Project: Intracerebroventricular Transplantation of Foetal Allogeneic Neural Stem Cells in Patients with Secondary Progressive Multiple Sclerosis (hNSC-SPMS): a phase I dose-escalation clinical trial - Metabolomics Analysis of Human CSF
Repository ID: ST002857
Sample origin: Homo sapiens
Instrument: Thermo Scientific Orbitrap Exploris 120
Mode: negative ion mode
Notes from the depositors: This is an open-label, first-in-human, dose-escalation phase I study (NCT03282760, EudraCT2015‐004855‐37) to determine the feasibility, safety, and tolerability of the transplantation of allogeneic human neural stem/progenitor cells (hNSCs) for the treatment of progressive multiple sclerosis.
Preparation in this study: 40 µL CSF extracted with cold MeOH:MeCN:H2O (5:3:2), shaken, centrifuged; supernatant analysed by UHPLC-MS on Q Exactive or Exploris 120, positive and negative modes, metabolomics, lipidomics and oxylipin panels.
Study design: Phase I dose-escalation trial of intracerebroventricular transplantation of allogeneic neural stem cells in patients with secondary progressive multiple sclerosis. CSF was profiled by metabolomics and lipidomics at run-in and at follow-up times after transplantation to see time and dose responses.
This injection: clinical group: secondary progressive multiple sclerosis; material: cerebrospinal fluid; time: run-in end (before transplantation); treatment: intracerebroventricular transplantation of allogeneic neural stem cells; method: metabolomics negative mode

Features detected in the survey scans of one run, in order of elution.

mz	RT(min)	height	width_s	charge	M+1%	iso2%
211.0464	3.71	2.8e5	4	-	-	-
285.0653	3.71	2.6e5	4	-	-	-
954.1230	3.72	1.9e5	3	-	-	-
594.3759	3.72	1.8e5	6	-	-	-
931.1309	3.72	1.5e5	5	-	-	-
748.1476	3.72	1.2e6	2	1	77	58
523.0622	3.72	3.9e5	2	1	41	-
655.1229	3.72	3.6e5	2	1	65	-
100.9336	3.72	2.8e5	4	-	-	-
509.0647	3.72	2.0e5	2	-	-	-
82.9541	3.72	1.7e5	9	-	-	-
366.2205	3.72	1.5e5	2	-	-	-
746.1172	3.72	1.4e5	2	-	-	-
879.0853	3.73	8.4e5	2	1	69	71
824.1456	3.73	5.1e5	2	-	-	-
761.1497	3.73	3.1e5	2	1	61	-
826.1443	3.73	2.6e5	2	1	45	-
117.9327	3.73	2.4e5	2	-	-	-
201.9575	3.73	1.9e5	5	-	-	-
500.0899	3.73	1.3e5	2	-	-	-
112.9550	3.73	1.6e5	4	-	-	-
883.0832	3.73	1.5e5	1	-	-	-
648.1284	3.73	1.4e5	3	-	-	-
731.1211	3.73	1.2e5	2	-	-	-
859.0907	3.73	2.0e5	3	-	-	-
87.0088	3.74	5.1e5	4	-	-	-
821.1161	3.74	4.5e5	2	-	-	-
763.1472	3.74	1.7e5	2	-	-	-
953.1224	3.74	1.6e5	4	-	-	-
731.0667	3.74	1.5e5	2	-	-	-
507.1215	3.74	9.3e5	5	1	32	-
857.0932	3.74	1.8e5	2	1	75	-
140.9861	3.74	1.6e5	3	-	-	-
179.0560	3.74	1.3e5	7	-	-	-
297.1197	3.74	7.0e4	3	-	-	-
89.0244	3.75	7.8e5	2	-	-	-
893.1560	3.75	6.7e5	4	1	79	78
403.3065	3.75	6.0e5	5	1	35	-
473.3852	3.75	5.9e5	2	1	28	-
417.3405	3.75	4.8e5	2	-	-	-
341.1740	3.75	4.6e5	2	-	-	-
285.0831	3.75	4.5e5	3	-	-	-
366.2685	3.75	4.3e5	3	-	-	-
803.1066	3.75	4.1e5	3	1	68	65
822.1164	3.75	4.1e5	2	1	71	34
594.1227	3.75	3.9e5	5	-	-	-
365.1640	3.75	3.8e5	7	-	-	-
902.5222	3.75	3.8e5	3	-	-	-
581.1404	3.75	3.5e5	4	1	58	-
248.0799	3.75	3.5e5	6	-	-	-
425.1853	3.75	3.1e5	2	-	-	-
120.0316	3.75	2.9e5	28	-	-	-
125.9003	3.75	2.2e5	10	-	-	-
207.1058	3.75	2.1e5	3	-	-	-
453.2710	3.75	2.0e5	3	-	-	-
954.2333	3.75	1.9e5	8	-	-	-
535.0983	3.75	1.9e5	2	-	-	-
343.1710	3.75	1.8e5	2	-	-	-
684.1731	3.75	1.7e5	2	-	-	-
579.3577	3.75	1.6e5	2	-	-	-
256.8464	3.75	1.6e5	4	-	-	-
163.0401	3.75	1.5e5	5	-	-	-
119.9329	3.75	1.5e5	2	-	-	-
611.3836	3.75	1.4e5	2	-	-	-
930.1337	3.75	1.3e5	2	-	-	-
392.3178	3.75	1.2e5	2	-	-	-
448.0638	3.75	1.2e5	2	-	-	-
860.0917	3.75	1.1e5	1	-	-	-
732.0675	3.75	1.1e5	1	-	-	-
743.1936	3.75	9.8e4	4	1	68	-
236.0964	3.75	9.5e4	2	-	-	-
116.9724	3.75	9.5e4	5	-	-	-
817.1578	3.75	9.4e4	2	-	-	-
187.0612	3.75	7.9e4	2	-	-	-
646.1307	3.75	2.5e5	2	-	-	-
729.1781	3.75	1.7e5	4	1	71	-
403.3247	3.75	1.7e5	3	-	-	-
371.1382	3.75	1.3e5	2	-	-	-
231.0874	3.75	1.2e5	2	-	-	-
117.0557	3.75	1.1e5	4	-	-	-
655.0690	3.75	1.0e5	3	-	-	-
163.0613	3.75	8.8e4	3	-	-	-
451.2914	3.75	8.4e4	2	-	-	-
449.0608	3.75	7.0e4	1	-	-	-
357.1226	3.75	6.9e4	3	-	-	-
128.0353	3.76	1.1e6	1	-	-	-
253.2173	3.76	2.7e5	15	-	-	-
94.9806	3.76	2.2e5	3	-	-	-
237.0985	3.76	1.5e5	4	-	-	-
159.0663	3.76	1.5e5	3	-	-	-
306.1965	3.76	1.2e5	3	-	-	-
173.0455	3.76	1.2e5	3	-	-	-
241.0745	3.76	1.1e5	3	-	-	-
465.1098	3.76	1.0e5	2	-	-	-
819.1371	3.76	8.3e4	2	-	-	-
155.0018	3.76	1.1e6	3	-	-	-
103.0401	3.76	1.1e6	3	-	-	-
593.1224	3.76	7.6e5	6	-	-	-
876.5066	3.76	3.9e5	2	-	-	-
377.2904	3.76	3.3e5	3	-	-	-
449.2946	3.76	3.1e5	3	-	-	-
103.0037	3.76	3.0e5	2	-	-	-
701.5941	3.76	2.7e5	3	1	57	-
329.2882	3.76	2.5e5	2	-	-	-
117.0193	3.76	2.4e5	3	-	-	-
850.4903	3.76	2.4e5	2	-	-	-
281.2486	3.76	2.2e5	11	-	-	-
129.0557	3.76	2.2e5	6	-	-	-
700.5285	3.76	1.5e5	1	1	38	-
121.0296	3.76	1.5e5	2	-	-	-
617.2311	3.76	1.4e5	2	-	-	-
341.1089	3.76	1.3e5	1	-	-	-
93.0207	3.76	1.3e5	4	-	-	-
171.0664	3.76	1.1e5	2	-	-	-
847.2236	3.76	1.1e5	2	-	-	-
524.1346	3.76	1.0e5	3	-	-	-
804.1603	3.76	1.0e5	2	-	-	-
519.1037	3.76	9.9e4	3	-	-	-
510.1194	3.76	9.8e4	3	-	-	-
618.2322	3.76	9.5e4	1	-	-	-
843.6600	3.76	8.4e4	2	-	-	-
185.0820	3.76	8.0e4	4	-	-	-
789.6128	3.76	7.5e4	3	-	-	-
149.9447	3.76	6.7e4	4	-	-	-
804.5761	3.77	1.0e6	3	1	42	-
830.5919	3.77	8.9e5	3	1	41	22
842.5916	3.77	6.1e5	2	1	45	-
65.0145	3.77	5.5e5	6	-	-	-
816.5761	3.77	5.0e5	2	1	49	-
669.1748	3.77	3.6e5	2	1	42	24
794.5475	3.77	3.4e5	2	1	54	-
820.5638	3.77	2.6e5	2	1	69	-
595.1198	3.77	2.4e5	4	1	31	-
685.1154	3.77	2.2e5	4	1	53	29
179.0350	3.77	2.2e5	2	-	-	-
516.3911	3.77	2.0e5	2	-	-	-
241.2173	3.77	2.0e5	2	-	-	-
870.6229	3.77	1.9e5	2	1	43	-
802.5598	3.77	1.8e5	2	1	41	-
828.5757	3.77	1.8e5	3	1	76	-
768.5318	3.77	1.6e5	2	1	58	-
75.0088	3.77	1.6e5	3	-	-	-
801.5768	3.77	1.4e5	1	-	-	-
161.9136	3.77	1.3e5	1	-	-	-
607.2025	3.77	1.3e5	2	-	-	-
119.0350	3.77	1.3e5	21	-	-	-
752.5597	3.77	1.3e5	2	-	-	-
892.6078	3.77	1.3e5	1	-	-	-
215.0924	3.77	1.3e5	2	-	-	-
900.5937	3.77	9.9e4	1	-	-	-
687.5784	3.77	9.4e4	3	-	-	-
854.5912	3.77	9.1e4	2	-	-	-
536.3808	3.77	8.8e4	2	-	-	-
403.2886	3.77	8.6e4	2	-	-	-
137.8919	3.77	7.9e4	2	-	-	-
800.5810	3.77	7.9e4	2	-	-	-
778.5966	3.77	7.1e4	1	-	-	-
521.1372	3.77	1.0e6	12	1	36	-
351.2028	3.77	9.4e5	4	1	13	-
778.5597	3.77	5.5e5	3	1	45	11
445.0847	3.77	4.8e5	6	1	31	-
655.1592	3.77	4.6e5	4	1	54	34
868.6068	3.77	1.9e5	2	1	62	-
869.6754	3.77	1.5e5	4	-	-	-
871.6909	3.77	1.3e5	2	1	67	-
802.5972	3.77	8.3e4	2	-	-	-
639.1278	3.77	6.2e4	4	-	-	-
167.8367	3.77	2.0e5	2	-	-	-
683.1724	3.77	1.4e5	5	-	-	-
169.8336	3.77	1.2e5	2	-	-	-
653.1437	3.77	6.6e4	3	-	-	-
390.2946	3.78	6.9e5	9	-	-	-
160.9355	3.78	3.1e5	3	-	-	-
173.0819	3.78	2.5e5	2	-	-	-
187.0976	3.78	2.4e5	2	-	-	-
221.8004	3.78	1.1e5	2	-	-	-
223.7983	3.78	9.5e4	2	-	-	-
145.0507	3.78	2.4e5	4	-	-	-
654.1438	3.78	6.1e4	2	-	-	-
201.0255	3.79	8.2e5	1	-	-	-
217.0030	3.79	5.9e5	1	-	-	-
234.9758	3.79	5.4e5	2	-	-	-
100.9336	3.79	3.3e5	2	-	-	-
236.9713	3.79	2.2e5	2	-	-	-
203.0230	3.79	1.3e5	1	-	-	-
144.9235	3.79	1.2e5	2	-	-	-
171.0278	3.79	9.3e4	4	-	-	-
131.0714	3.79	7.3e4	2	-	-	-
156.9909	3.79	3.5e5	2	-	-	-
235.9737	3.79	2.8e5	1	-	-	-
187.0099	3.79	2.4e5	1	-	-	-
202.9874	3.79	1.8e5	1	-	-	-
174.0020	3.79	1.6e5	1	-	-	-
146.9660	3.79	1.4e5	1	-	-	-
119.9470	3.79	6.7e4	1	-	-	-
102.9568	3.79	6.5e4	2	-	-	-
209.0043	3.79	6.1e4	2	-	-	-
171.1027	3.80	3.9e5	2	-	-	-
195.9058	3.80	3.1e5	1	-	-	-
157.0870	3.80	2.2e5	6	-	-	-
